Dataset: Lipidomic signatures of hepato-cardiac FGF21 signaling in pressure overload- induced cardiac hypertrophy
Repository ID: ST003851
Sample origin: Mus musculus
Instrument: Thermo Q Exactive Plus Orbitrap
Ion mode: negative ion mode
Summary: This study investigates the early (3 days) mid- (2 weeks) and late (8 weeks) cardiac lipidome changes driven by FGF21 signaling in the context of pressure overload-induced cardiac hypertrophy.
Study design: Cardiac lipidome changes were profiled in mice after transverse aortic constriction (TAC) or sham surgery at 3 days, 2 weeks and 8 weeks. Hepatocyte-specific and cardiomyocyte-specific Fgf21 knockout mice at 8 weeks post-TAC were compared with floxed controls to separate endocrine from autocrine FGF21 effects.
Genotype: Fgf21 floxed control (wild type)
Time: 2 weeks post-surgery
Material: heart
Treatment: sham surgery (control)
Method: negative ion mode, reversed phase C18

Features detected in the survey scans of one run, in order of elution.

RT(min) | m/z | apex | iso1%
13.22 | 796.589 | 2.4e5 | -
13.22 | 834.531 | 1.0e5 | -
13.22 | 301.012 | 7.1e4 | -
13.23 | 740.561 | 3.1e5 | 50
13.23 | 869.676 | 2.3e5 | -
13.23 | 846.603 | 1.5e5 | -
13.23 | 908.642 | 1.2e5 | -
13.24 | 927.505 | 1.9e5 | -
13.24 | 626.549 | 1.6e5 | -
13.24 | 926.508 | 9.2e4 | -
13.24 | 977.521 | 8.0e4 | -
13.24 | 297.153 | 7.5e4 | -
13.24 | 715.042 | 6.6e4 | -
13.26 | 847.655 | 2.7e5 | 46
13.26 | 928.517 | 2.7e5 | -
13.26 | 481.333 | 2.2e5 | -
13.26 | 900.508 | 1.4e5 | -
13.26 | 485.025 | 8.0e4 | -
13.26 | 242.176 | 7.8e4 | -
13.26 | 156.894 | 7.5e4 | -
13.26 | 948.468 | 6.8e4 | -
13.28 | 950.507 | 3.2e5 | -
13.28 | 870.564 | 2.6e5 | 62
13.28 | 808.586 | 1.1e5 | -
13.28 | 783.629 | 8.9e4 | -
13.28 | 505.333 | 8.0e4 | -
13.28 | 245.004 | 6.7e4 | -
13.29 | 916.620 | 2.6e5 | 60
13.29 | 633.558 | 1.4e5 | 57
13.29 | 862.663 | 1.1e5 | -
13.29 | 885.643 | 1.0e5 | -
13.29 | 866.629 | 9.9e4 | 53
13.29 | 957.638 | 8.3e4 | -
13.29 | 932.535 | 7.8e4 | -
13.29 | 353.005 | 7.5e4 | -
13.29 | 433.049 | 6.9e4 | -
13.30 | 641.548 | 3.7e5 | -
13.30 | 650.574 | 3.6e5 | -
13.30 | 695.505 | 1.6e5 | -
13.30 | 832.588 | 1.0e5 | -
13.30 | 992.591 | 9.3e4 | -
13.30 | 941.478 | 7.4e4 | -
13.30 | 591.048 | 6.7e4 | -
13.32 | 857.656 | 9.0e4 | -
13.32 | 431.016 | 6.6e4 | -
13.33 | 910.656 | 3.5e5 | 52
13.33 | 612.558 | 2.8e5 | -
13.34 | 212.910 | 2.9e5 | -
13.34 | 198.864 | 2.3e5 | -
13.34 | 259.901 | 1.5e5 | -
13.34 | 673.575 | 1.5e5 | -
13.34 | 1235.752 | 1.5e5 | -
13.34 | 215.845 | 1.0e5 | -
13.34 | 199.850 | 9.7e4 | -
13.34 | 243.953 | 9.7e4 | -
13.34 | 219.832 | 9.3e4 | -
13.34 | 1211.752 | 7.7e4 | 94
13.34 | 301.956 | 7.2e4 | -
13.35 | 802.471 | 1.4e5 | -
13.35 | 732.556 | 1.4e5 | -
13.35 | 851.474 | 1.0e5 | -
13.35 | 256.906 | 7.7e4 | -
13.35 | 854.609 | 7.5e4 | -
13.37 | 830.611 | 2.1e5 | 63
13.37 | 202.856 | 1.1e5 | -
13.37 | 803.629 | 1.1e5 | -
13.38 | 854.674 | 1.2e5 | -
13.38 | 840.659 | 1.1e5 | -
13.38 | 905.521 | 9.8e4 | -
13.38 | 929.521 | 8.7e4 | -
13.38 | 230.988 | 8.3e4 | -
13.38 | 161.912 | 7.7e4 | -
13.39 | 928.621 | 2.5e5 | 67
13.39 | 953.523 | 1.4e5 | 75
13.39 | 467.014 | 7.0e4 | -
13.41 | 1458.128 | 3.7e5 | -
13.41 | 676.590 | 3.0e5 | -
13.41 | 873.690 | 2.8e5 | -
13.41 | 876.492 | 2.8e5 | -
13.41 | 708.616 | 2.5e5 | 46
13.41 | 820.588 | 1.9e5 | 53
13.41 | 212.997 | 1.0e5 | -
13.41 | 157.900 | 7.5e4 | -
13.41 | 303.008 | 7.2e4 | -
13.41 | 851.565 | 7.1e4 | -
13.41 | 344.998 | 6.5e4 | -
13.43 | 847.672 | 3.5e5 | -
13.43 | 796.587 | 2.9e5 | 53
13.43 | 894.661 | 2.5e5 | 53
13.43 | 796.549 | 2.2e5 | -
13.43 | 960.671 | 2.1e5 | -
13.43 | 819.660 | 1.6e5 | 41
13.43 | 872.640 | 1.1e5 | 67
13.43 | 369.036 | 1.0e5 | -
13.43 | 332.999 | 1.0e5 | -
13.43 | 358.996 | 9.8e4 | -
13.43 | 481.013 | 7.3e4 | -
13.43 | 427.021 | 7.3e4 | -
13.43 | 169.007 | 7.0e4 | -
13.43 | 252.991 | 6.7e4 | -
13.44 | 367.004 | 9.5e4 | -
13.44 | 696.507 | 7.8e4 | -
13.45 | 874.666 | 3.1e5 | 57
13.45 | 927.506 | 2.1e5 | -
13.45 | 934.656 | 1.5e5 | -
13.45 | 1016.727 | 1.0e5 | -
13.45 | 712.566 | 8.3e4 | -
13.45 | 413.026 | 7.7e4 | -
13.47 | 1005.607 | 3.8e5 | -
13.47 | 847.648 | 3.7e5 | -
13.47 | 704.561 | 2.7e5 | 49
13.47 | 925.663 | 2.6e5 | 57
13.47 | 317.007 | 8.6e4 | -
13.47 | 212.997 | 7.5e4 | -
13.48 | 990.711 | 3.7e5 | 58
13.48 | 840.658 | 2.1e5 | -
13.48 | 911.626 | 1.2e5 | -
13.48 | 515.015 | 1.0e5 | -
13.48 | 547.022 | 1.0e5 | -
13.48 | 577.049 | 6.5e4 | -
13.48 | 159.065 | 6.5e4 | -
13.50 | 899.647 | 3.3e5 | 43
13.50 | 455.014 | 1.1e5 | -
13.50 | 1072.738 | 9.8e4 | -
13.50 | 305.003 | 9.8e4 | -
13.50 | 593.044 | 9.3e4 | -
13.50 | 205.009 | 8.5e4 | -
13.50 | 675.047 | 7.2e4 | -
13.50 | 549.038 | 7.2e4 | -
13.50 | 613.031 | 6.9e4 | -
13.50 | 193.086 | 6.7e4 | -
13.50 | 499.040 | 6.7e4 | -
13.50 | 631.543 | 6.5e4 | -
13.51 | 979.592 | 3.3e5 | -
13.51 | 824.663 | 2.5e5 | -
13.51 | 863.687 | 2.5e5 | 54
13.51 | 323.014 | 1.7e5 | -
13.51 | 154.991 | 9.3e4 | -
13.51 | 511.040 | 9.0e4 | -
13.51 | 190.887 | 8.1e4 | -
13.51 | 597.019 | 7.0e4 | -
13.51 | 429.017 | 6.6e4 | -
13.51 | 245.103 | 6.5e4 | -
13.53 | 208.984 | 8.4e4 | -
13.53 | 255.026 | 7.6e4 | -
13.53 | 527.015 | 6.7e4 | -
13.53 | 617.025 | 6.5e4 | -
13.53 | 547.058 | 6.5e4 | -
13.55 | 156.980 | 3.8e5 | -
13.55 | 293.176 | 2.5e5 | -
13.55 | 1048.739 | 1.5e5 | -
13.55 | 152.996 | 1.2e5 | -
13.55 | 888.662 | 9.0e4 | -
13.55 | 531.027 | 8.0e4 | -
13.55 | 830.593 | 7.2e4 | -
13.55 | 611.565 | 7.1e4 | -
13.55 | 269.006 | 6.8e4 | -
13.55 | 173.044 | 6.7e4 | -
13.55 | 315.028 | 6.6e4 | -
13.55 | 399.027 | 6.5e4 | -
13.57 | 1187.753 | 4.0e5 | 68
13.57 | 854.503 | 3.0e5 | 48
13.57 | 903.507 | 1.6e5 | -
13.57 | 696.508 | 8.8e4 | -
13.57 | 881.521 | 8.8e4 | -
13.57 | 929.522 | 8.4e4 | -
13.57 | 397.012 | 7.6e4 | -
13.57 | 601.031 | 7.4e4 | -
13.57 | 499.021 | 6.8e4 | -
13.57 | 399.010 | 6.6e4 | -
13.57 | 230.986 | 6.5e4 | -
13.58 | 872.617 | 1.6e5 | -
13.58 | 509.024 | 7.5e4 | -
13.58 | 571.041 | 7.5e4 | -
13.58 | 453.018 | 7.0e4 | -
13.58 | 651.028 | 6.6e4 | -
13.60 | 816.594 | 2.3e5 | 57
13.60 | 792.593 | 1.1e5 | -
13.60 | 871.628 | 1.1e5 | -
13.60 | 401.006 | 8.8e4 | -
13.60 | 417.017 | 7.8e4 | -
13.60 | 245.004 | 7.3e4 | -
13.61 | 861.671 | 2.9e5 | 42
13.61 | 583.040 | 8.3e4 | -
13.61 | 336.994 | 7.6e4 | -
13.61 | 367.021 | 7.3e4 | -
13.61 | 537.018 | 7.2e4 | -
13.62 | 743.609 | 2.3e5 | 52
13.62 | 936.672 | 1.6e5 | 62
13.62 | 423.008 | 9.1e4 | -
13.62 | 926.668 | 8.9e4 | -
13.62 | 164.996 | 7.4e4 | -
13.62 | 401.043 | 7.0e4 | -
13.63 | 870.625 | 2.0e5 | -
13.63 | 340.860 | 7.9e4 | -
13.63 | 264.991 | 7.6e4 | -
13.63 | 183.006 | 6.6e4 | -
13.65 | 160.973 | 2.3e5 | -
13.65 | 778.564 | 2.3e5 | -
13.65 | 692.493 | 2.0e5 | -
13.65 | 782.609 | 2.0e5 | 56
13.65 | 910.656 | 1.4e5 | 64
13.65 | 631.545 | 1.3e5 | -
13.65 | 561.037 | 9.9e4 | -
13.65 | 1213.768 | 9.7e4 | 84
13.65 | 212.997 | 8.9e4 | -
13.65 | 319.039 | 7.5e4 | -
13.65 | 557.026 | 6.9e4 | -
13.65 | 295.002 | 6.7e4 | -
13.65 | 284.997 | 6.5e4 | -
13.67 | 174.955 | 3.6e5 | -
13.67 | 220.887 | 2.9e5 | -
13.67 | 805.597 | 2.6e5 | -
13.67 | 719.457 | 2.2e5 | -
13.67 | 222.884 | 2.0e5 | -
13.67 | 670.600 | 1.8e5 | -
13.67 | 198.864 | 1.4e5 | -
13.67 | 830.610 | 1.2e5 | -
13.67 | 708.616 | 1.1e5 | -
13.67 | 381.020 | 6.6e4 | -
13.69 | 201.858 | 3.3e5 | -
13.69 | 882.578 | 1.1e5 | -
13.69 | 921.517 | 1.1e5 | -
13.69 | 529.031 | 1.0e5 | -
13.69 | 259.901 | 8.9e4 | -
13.69 | 187.097 | 8.3e4 | -
13.69 | 473.005 | 7.8e4 | -
13.69 | 894.624 | 7.7e4 | 64
13.69 | 515.015 | 7.5e4 | -
13.69 | 513.019 | 7.3e4 | -
13.69 | 397.031 | 7.2e4 | -
13.69 | 303.008 | 7.1e4 | -
13.70 | 896.646 | 1.9e5 | 77
13.70 | 782.650 | 1.4e5 | -
13.70 | 940.641 | 1.4e5 | -
13.70 | 682.600 | 1.3e5 | -
13.72 | 912.672 | 2.2e5 | 66
13.72 | 597.056 | 8.1e4 | -
13.72 | 451.003 | 7.0e4 | -
13.72 | 477.018 | 6.7e4 | -
13.73 | 159.978 | 2.6e5 | -
13.73 | 742.577 | 2.0e5 | 54
13.73 | 802.590 | 1.9e5 | -
13.73 | 226.994 | 1.4e5 | -
13.73 | 644.592 | 1.1e5 | -
13.73 | 1098.754 | 1.1e5 | -
13.73 | 487.021 | 1.0e5 | -
13.73 | 189.007 | 8.6e4 | -
13.73 | 244.985 | 7.9e4 | -
13.73 | 301.012 | 7.9e4 | -
13.73 | 249.016 | 7.6e4 | -
13.73 | 485.025 | 7.4e4 | -
13.73 | 1008.624 | 7.3e4 | -
13.73 | 427.021 | 7.0e4 | -
13.73 | 255.006 | 6.5e4 | -
13.75 | 1383.874 | 3.8e5 | 82
13.75 | 848.619 | 3.6e5 | 67
13.75 | 618.585 | 1.7e5 | -
13.75 | 880.689 | 9.6e4 | -
13.75 | 483.046 | 8.2e4 | -
13.75 | 449.024 | 8.0e4 | -
13.75 | 399.027 | 6.6e4 | -
13.76 | 776.573 | 1.8e5 | -
13.76 | 947.654 | 1.2e5 | -
13.76 | 415.022 | 1.2e5 | -
13.76 | 982.606 | 8.3e4 | -
13.76 | 495.009 | 7.3e4 | -
13.76 | 207.004 | 6.7e4 | -
13.77 | 800.663 | 3.7e5 | 40
13.77 | 836.640 | 2.5e5 | 60
13.77 | 792.592 | 1.2e5 | -
13.77 | 903.588 | 1.1e5 | -
13.77 | 160.892 | 7.2e4 | -
13.78 | 1004.727 | 1.2e5 | -
13.79 | 968.652 | 3.6e5 | -
13.81 | 907.695 | 1.7e5 | 63
13.82 | 835.648 | 3.7e5 | 42
13.82 | 785.645 | 2.7e5 | 35
13.82 | 993.608 | 2.4e5 | -
13.82 | 785.658 | 2.0e5 | 66
13.82 | 1048.740 | 1.6e5 | -
13.82 | 824.619 | 1.3e5 | 57
13.82 | 782.609 | 1.3e5 | 40
13.82 | 716.621 | 1.1e5 | -
13.82 | 946.692 | 9.6e4 | 89
13.84 | 913.664 | 3.1e5 | 49
13.84 | 862.666 | 2.8e5 | 44
13.84 | 1074.755 | 1.2e5 | 72
13.84 | 230.988 | 8.5e4 | -
13.84 | 665.044 | 7.1e4 | -
13.85 | 812.663 | 4.0e5 | 48
13.85 | 848.640 | 3.8e5 | 38
13.85 | 926.658 | 2.4e5 | -
13.85 | 915.589 | 1.2e5 | -
13.85 | 257.005 | 7.6e4 | -
13.85 | 238.995 | 7.3e4 | -
13.85 | 331.003 | 6.9e4 | -
13.87 | 1024.740 | 2.1e5 | 95
13.87 | 920.677 | 7.7e4 | -
13.87 | 467.014 | 7.0e4 | -
13.87 | 527.035 | 6.5e4 | -
13.88 | 751.568 | 2.6e5 | 56
13.88 | 873.683 | 1.3e5 | -
13.88 | 874.656 | 9.1e4 | -
13.88 | 159.893 | 7.2e4 | -
13.90 | 860.619 | 9.9e4 | -
13.91 | 858.625 | 1.4e5 | -
13.91 | 1050.756 | 1.3e5 | 70
13.91 | 1180.797 | 1.1e5 | -
13.91 | 245.004 | 7.1e4 | -
13.92 | 875.688 | 3.9e5 | 59
13.92 | 847.664 | 3.0e5 | 34
13.92 | 727.622 | 1.7e5 | 46
13.92 | 1056.744 | 1.0e5 | 67
13.94 | 858.680 | 2.2e5 | -
13.94 | 202.939 | 1.8e5 | -
13.94 | 757.623 | 8.0e4 | -
13.94 | 214.993 | 7.7e4 | -
13.96 | 692.621 | 2.5e5 | 47
13.96 | 868.690 | 2.5e5 | -
13.96 | 199.850 | 1.8e5 | -
13.96 | 701.606 | 1.3e5 | -
13.96 | 277.875 | 1.2e5 | -
13.96 | 301.956 | 1.0e5 | -
13.96 | 1189.768 | 7.3e4 | 72
13.96 | 287.904 | 6.7e4 | -
13.97 | 822.594 | 3.2e5 | -
13.97 | 202.856 | 3.0e5 | -
13.97 | 161.912 | 2.8e5 | -
13.97 | 708.616 | 2.8e5 | -
13.97 | 217.878 | 2.2e5 | -
13.97 | 244.897 | 2.2e5 | -
13.97 | 215.845 | 2.1e5 | -
13.97 | 219.832 | 1.9e5 | -
13.97 | 245.895 | 1.6e5 | -
13.97 | 401.881 | 1.2e5 | -
13.97 | 157.900 | 9.2e4 | -
13.97 | 199.864 | 7.5e4 | -
13.97 | 213.910 | 6.5e4 | -
14.00 | 808.625 | 3.6e5 | 60
14.00 | 243.953 | 3.0e5 | -
14.00 | 192.855 | 1.3e5 | -
14.00 | 170.832 | 6.8e4 | -
14.01 | 846.661 | 3.6e5 | -
14.01 | 782.608 | 2.6e5 | 52
14.01 | 832.646 | 2.1e5 | -
14.01 | 190.858 | 1.7e5 | -
14.01 | 256.907 | 1.6e5 | -
14.01 | 340.941 | 1.0e5 | -
14.01 | 786.603 | 8.6e4 | -
14.01 | 905.523 | 7.7e4 | -
14.01 | 219.875 | 7.2e4 | -
14.01 | 217.901 | 7.1e4 | -
14.02 | 704.621 | 2.5e5 | 42
14.02 | 891.691 | 1.1e5 | -
14.02 | 818.599 | 1.0e5 | -
14.02 | 856.518 | 7.1e4 | -
14.04 | 893.669 | 2.1e5 | 71
14.04 | 1032.745 | 1.3e5 | 64
14.04 | 896.677 | 7.4e4 | -
14.05 | 962.688 | 1.6e5 | 65
14.05 | 900.672 | 1.0e5 | 68
14.06 | 668.577 | 3.1e5 | -
14.06 | 220.887 | 2.4e5 | -
14.06 | 1018.744 | 2.1e5 | 58
14.06 | 836.618 | 1.9e5 | 42
14.06 | 790.589 | 1.0e5 | -
14.06 | 670.573 | 8.1e4 | -
14.06 | 320.998 | 7.4e4 | -
14.06 | 732.525 | 7.2e4 | -
14.07 | 691.568 | 1.2e5 | -
14.08 | 746.593 | 1.9e5 | 37
14.08 | 732.593 | 1.4e5 | 36
14.08 | 212.997 | 1.1e5 | -
14.08 | 497.025 | 7.8e4 | -
14.08 | 335.014 | 7.0e4 | -
14.08 | 1058.761 | 7.0e4 | 74
14.10 | 898.701 | 1.5e5 | -
14.11 | 1008.744 | 2.3e5 | 72
14.13 | 1007.623 | 3.6e5 | -
14.13 | 479.034 | 8.7e4 | -
14.13 | 297.163 | 7.9e4 | -
14.13 | 705.678 | 7.8e4 | -
14.13 | 603.048 | 6.7e4 | -
14.14 | 808.624 | 3.4e5 | 44
14.14 | 929.603 | 3.4e5 | 53
14.14 | 799.674 | 3.3e5 | 57
14.14 | 633.558 | 1.5e5 | 30
14.14 | 928.605 | 1.3e5 | -
14.14 | 984.668 | 1.2e5 | 42
14.14 | 473.283 | 1.1e5 | -
14.14 | 212.997 | 1.0e5 | -
14.14 | 1034.758 | 9.1e4 | -
14.14 | 397.031 | 7.0e4 | -
14.14 | 173.081 | 6.5e4 | -
14.15 | 749.588 | 3.1e5 | 55
14.15 | 876.681 | 2.9e5 | 54
14.15 | 248.999 | 7.5e4 | -
14.15 | 401.043 | 7.1e4 | -
14.15 | 615.046 | 7.0e4 | -
